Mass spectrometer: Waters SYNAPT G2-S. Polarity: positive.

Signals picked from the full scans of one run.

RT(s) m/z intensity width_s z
28 185.078 2.6e2 31 -
29 403.097 3.8e2 11 -
29 242.280 2.8e2 22 -
29 502.493 2.4e2 15 -
30 474.461 3.0e2 8 -
30 155.068 2.7e2 10 -
30 326.962 2.3e2 32 -
31 422.465 5.0e2 29 -
31 792.652 2.6e2 21 -
31 785.224 2.6e2 7 -
31 538.164 2.3e2 11 -
32 501.476 2.4e2 25 -
32 710.197 2.3e2 15 -
32 210.989 2.3e2 21 -
33 350.106 4.5e2 30 -
33 266.995 3.2e2 19 -
33 305.151 2.2e2 11 -
34 530.524 4.5e2 14 -
34 722.493 3.5e2 7 -
34 332.933 2.2e2 7 -
35 503.101 3.7e2 24 -
35 571.593 3.3e2 11 -
35 301.212 2.5e2 7 -
35 163.073 2.2e2 18 -
37 346.341 3.6e2 17 -
37 368.418 3.4e2 22 -
37 570.446 2.4e2 20 -
37 571.419 2.3e2 13 -
37 682.568 2.2e2 20 -
38 539.157 4.0e2 5 -
38 143.029 3.7e2 22 -
38 446.128 2.8e2 12 -
38 275.103 2.6e2 8 -
38 361.120 2.3e2 8 -
39 403.102 4.6e2 4 -
39 389.087 4.0e2 12 -
39 307.126 3.6e2 5 -
39 295.126 3.2e2 7 -
39 357.059 2.9e2 6 -
39 489.048 2.5e2 8 -
39 666.569 2.4e2 14 -
40 803.229 3.3e2 33 -
40 556.433 2.3e2 6 -
40 512.408 2.3e2 28 -
40 591.378 2.2e2 17 -
40 679.430 2.1e2 14 -
41 375.208 3.0e2 9 -
41 273.162 2.8e2 8 -
42 356.068 3.7e2 11 -
42 681.489 3.0e2 5 -
43 706.113 5.1e2 13 -
43 837.227 4.8e2 18 -
43 312.357 3.8e2 15 -
43 306.300 3.3e2 22 -
43 792.662 3.2e2 8 -
43 803.237 3.0e2 5 -
44 783.140 4.1e2 23 -
45 424.194 3.6e2 7 -
45 152.104 2.1e2 12 -
46 127.074 3.9e2 5 -
46 253.223 3.7e2 5 -
46 327.195 3.1e2 8 -
46 401.259 2.9e2 5 -
46 280.113 2.7e2 12 -
46 287.088 2.6e2 12 -
46 295.123 2.5e2 9 -
46 104.991 2.5e2 13 -
46 420.232 2.3e2 12 -
46 164.992 2.1e2 11 -
47 315.081 5.1e2 5 -
47 173.076 5.0e2 4 -
47 199.178 4.5e2 7 -
47 289.068 4.3e2 7 -
47 275.100 3.9e2 14 -
47 213.109 3.9e2 9 -
47 687.552 3.1e2 3 -
47 331.053 2.8e2 8 -
47 180.099 2.5e2 12 -
48 288.084 5.5e2 7 -
48 230.137 4.9e2 9 -
48 310.162 4.2e2 10 -
48 139.121 4.1e2 9 -
48 165.111 3.9e2 12 -
48 616.393 3.0e2 7 -
48 148.085 2.9e2 9 -
48 653.348 2.3e2 7 -
51 294.167 4.8e2 9 -
51 613.380 4.0e2 7 -
51 157.131 2.7e2 11 -
52 352.208 3.4e2 14 -
53 310.166 3.2e2 8 -
55 836.212 3.5e2 10 -
57 705.115 4.5e2 7 -
57 275.105 2.3e2 9 -
57 639.271 2.1e2 6 -
59 803.229 4.8e2 18 1
59 503.096 3.2e2 8 -
59 837.235 2.7e2 7 -
59 708.114 2.4e2 7 -
59 286.305 2.3e2 38 -
60 357.060 2.9e2 8 -
60 195.182 2.7e2 15 -
61 782.147 3.5e2 6 -
61 144.925 2.6e2 11 -
61 446.125 2.2e2 8 -
62 440.169 3.1e2 39 -
62 512.406 2.8e2 37 -
62 727.216 2.4e2 14 -
63 171.146 4.2e2 11 -
63 150.110 3.8e2 22 -
63 803.236 3.7e2 25 -
63 783.130 2.7e2 12 -
63 207.029 2.4e2 12 -
63 787.219 2.3e2 12 -
63 709.118 2.2e2 21 -
64 539.156 2.8e2 22 -
64 230.137 2.4e2 16 -
64 407.181 2.3e2 9 -
64 417.028 2.3e2 12 -
64 418.240 2.2e2 7 -
64 194.114 2.2e2 19 -
65 637.297 3.1e2 9 -
65 710.198 2.8e2 18 -
65 352.123 2.2e2 12 -
67 786.225 2.4e2 12 -
68 571.593 2.9e2 16 -
68 615.446 2.6e2 7 -
69 519.131 2.3e2 27 -
69 802.220 2.3e2 10 -
69 354.280 2.2e2 15 -
70 522.587 5.5e2 14 -
70 530.528 3.9e2 12 -
70 430.432 3.9e2 13 1
70 489.314 2.2e2 21 -
70 302.100 2.2e2 15 -
70 409.179 2.2e2 10 -
70 152.105 2.1e2 24 -
71 500.475 5.2e2 23 1
71 181.167 4.0e2 55 -
71 503.097 3.6e2 7 -
71 194.076 3.0e2 15 -
71 637.457 2.4e2 24 -
71 163.073 2.2e2 25 -
72 523.593 4.2e2 21 -
72 502.489 4.0e2 14 -
72 615.398 2.9e2 11 -
72 199.177 2.7e2 24 -
72 517.342 2.3e2 7 -
73 408.354 5.2e2 15 -
73 543.559 3.2e2 9 -
73 552.630 2.2e2 11 -
74 475.464 3.9e2 10 -
74 529.508 3.7e2 12 -
75 474.463 4.8e2 8 -
75 374.371 3.4e2 16 -
75 321.126 2.5e2 21 -
75 332.631 2.3e2 9 -
76 125.023 5.1e2 8 -
76 332.879 3.1e2 9 -
76 333.067 2.5e2 9 -
76 357.006 2.3e2 10 -
77 333.025 2.5e2 6 -
77 409.174 2.4e2 5 -
77 333.053 2.1e2 7 -
78 210.989 3.3e2 41 -
78 577.359 2.3e2 15 -
79 143.028 4.8e2 10 -
79 360.331 3.8e2 15 -
79 360.381 3.6e2 12 -
79 531.525 3.2e2 18 -
79 637.291 2.5e2 21 -
79 763.219 2.3e2 11 -
79 332.903 2.3e2 12 -
79 332.946 2.3e2 8 -
80 707.110 4.7e2 7 -
80 707.128 3.4e2 16 -
80 360.990 2.4e2 9 -
80 221.082 2.1e2 43 -
81 312.357 5.5e2 20 -
81 368.419 5.3e2 14 -
81 333.005 2.9e2 8 -
81 361.061 2.9e2 14 -
81 332.400 2.5e2 11 -
81 333.098 2.3e2 15 -
83 332.301 4.6e2 18 -
83 708.118 4.5e2 6 -
83 332.995 2.8e2 14 -
83 332.733 2.8e2 9 -
83 332.829 2.7e2 10 -
83 374.336 2.5e2 15 -
83 206.041 2.4e2 21 -
84 230.135 3.3e2 21 -
84 242.279 3.2e2 11 -
84 266.994 2.9e2 59 -
84 332.889 2.9e2 9 -
84 346.342 2.9e2 11 -
84 127.073 2.6e2 63 -
84 679.430 2.5e2 5 -
84 310.196 2.5e2 28 -
84 360.975 2.4e2 15 -
